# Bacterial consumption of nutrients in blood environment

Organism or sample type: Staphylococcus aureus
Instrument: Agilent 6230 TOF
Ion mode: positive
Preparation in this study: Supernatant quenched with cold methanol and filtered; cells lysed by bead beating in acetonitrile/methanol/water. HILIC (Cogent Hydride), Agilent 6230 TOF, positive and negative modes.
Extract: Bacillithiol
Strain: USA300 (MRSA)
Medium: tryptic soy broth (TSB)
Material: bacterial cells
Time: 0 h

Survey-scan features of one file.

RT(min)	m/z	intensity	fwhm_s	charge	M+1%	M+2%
14.54	280.175	9.8e3	21	-	-	-
14.54	327.147	9.5e3	39	-	-	-
14.54	104.062	9.0e3	106	-	-	-
14.57	218.155	6.9e3	5	-	-	-
14.59	317.129	1.3e4	40	-	-	-
14.59	170.076	1.0e4	22	-	-	-
14.59	236.080	9.0e3	12	-	-	-
14.61	307.255	9.1e3	18	-	-	-
14.62	171.091	1.6e4	27	-	-	-
14.62	132.070	1.3e4	28	-	-	-
14.62	293.042	7.1e3	14	-	-	-
14.64	200.024	1.1e4	5	-	-	-
14.64	287.094	7.3e3	8	-	-	-
14.67	271.113	2.1e4	85	-	-	-
14.67	281.168	1.5e4	10	-	-	-
14.69	127.069	2.7e4	7	-	-	-
14.69	76.039	1.7e4	16	-	-	-
14.69	302.967	9.4e3	48	-	-	-
14.69	104.059	9.1e3	12	-	-	-
14.69	187.004	7.8e3	15	-	-	-
14.71	498.812	9.8e3	71	-	-	-
14.71	264.211	8.9e3	6	-	-	-
14.71	276.215	7.0e3	30	-	-	-
14.72	285.102	1.0e4	22	-	-	-
14.72	307.146	9.6e3	7	-	-	-
14.72	413.229	7.9e3	73	-	-	-
14.74	228.095	2.1e4	16	-	-	-
14.74	263.169	1.3e4	49	-	-	-
14.74	177.090	1.2e4	9	-	-	-
14.74	142.080	8.1e3	37	-	-	-
14.76	158.994	1.1e4	7	-	-	-
14.77	193.155	7.0e3	10	-	-	-
14.79	265.177	1.3e4	79	-	-	-
14.79	233.085	1.3e4	29	-	-	-
14.79	218.043	7.9e3	16	-	-	-
14.81	246.067	1.6e4	7	-	-	-
14.81	170.074	1.1e4	17	-	-	-
14.81	399.260	8.8e3	24	-	-	-
14.81	339.179	6.9e3	6	-	-	-
14.82	251.175	1.1e4	7	-	-	-
14.82	254.113	8.1e3	7	-	-	-
14.84	80.046	3.0e4	10	-	-	-
14.84	262.078	1.5e4	8	-	-	-
14.84	232.105	1.1e4	22	-	-	-
14.84	297.162	8.2e3	10	-	-	-
14.86	251.124	2.4e4	51	-	-	-
14.86	223.097	1.7e4	51	-	-	-
14.86	84.994	1.4e4	16	-	-	-
14.87	196.092	1.2e4	23	-	-	-
14.87	132.066	1.2e4	4	-	-	-
14.87	309.149	1.2e4	63	-	-	-
14.87	283.109	1.1e4	30	-	-	-
14.87	236.081	8.9e3	11	-	-	-
14.89	335.188	7.7e3	30	-	-	-
14.89	280.168	7.5e3	11	-	-	-
14.91	193.086	2.2e4	102	-	-	-
14.91	307.139	9.2e3	15	-	-	-
14.91	339.192	8.5e3	17	-	-	-
14.92	264.212	1.0e4	10	-	-	-
14.92	273.167	8.1e3	129	-	-	-
14.92	291.116	7.4e3	10	-	-	-
14.94	263.091	1.7e4	85	-	-	-
14.94	351.182	1.0e4	36	-	-	-
14.94	381.215	9.2e3	66	-	-	-
14.94	104.060	8.7e3	18	-	-	-
14.94	287.101	7.1e3	6	-	-	-
14.95	279.151	1.6e4	28	-	-	-
14.95	203.061	1.6e4	44	-	-	-
14.95	115.081	1.0e4	92	-	-	-
14.97	277.148	1.2e4	7	-	-	-
14.97	216.072	9.2e3	9	-	-	-
14.97	323.173	8.5e3	8	-	-	-
14.99	76.035	1.7e4	7	-	-	-
14.99	182.110	1.4e4	14	-	-	-
14.99	263.170	1.3e4	10	-	-	-
14.99	187.004	9.0e3	38	-	-	-
15.00	235.122	1.9e4	18	-	-	-
15.00	171.092	1.8e4	6	-	-	-
15.00	250.106	9.0e3	9	-	-	-
15.02	241.107	3.1e4	19	-	-	-
15.02	235.126	2.0e4	7	-	-	-
15.02	280.172	8.8e3	16	-	-	-
15.02	172.084	7.2e3	17	-	-	-
15.04	134.084	2.2e4	32	-	-	-
15.04	205.059	1.4e4	26	-	-	-
15.04	323.180	8.2e3	9	-	-	-
15.04	323.293	7.2e3	23	-	-	-
15.04	336.322	7.1e3	11	-	-	-
15.05	293.148	2.3e4	21	-	-	-
15.05	262.076	1.3e4	6	-	-	-
15.05	233.081	1.3e4	7	-	-	-
15.05	297.164	9.1e3	9	-	-	-
15.07	226.185	8.3e3	7	-	-	-
15.07	335.189	7.3e3	8	-	-	-
15.09	191.065	1.1e4	17	-	-	-
15.09	218.153	7.2e3	35	-	-	-
15.10	182.070	1.6e4	14	-	-	-
15.10	182.992	9.6e3	55	-	-	-
15.10	192.074	9.5e3	26	-	-	-
15.12	281.169	1.5e4	7	-	-	-
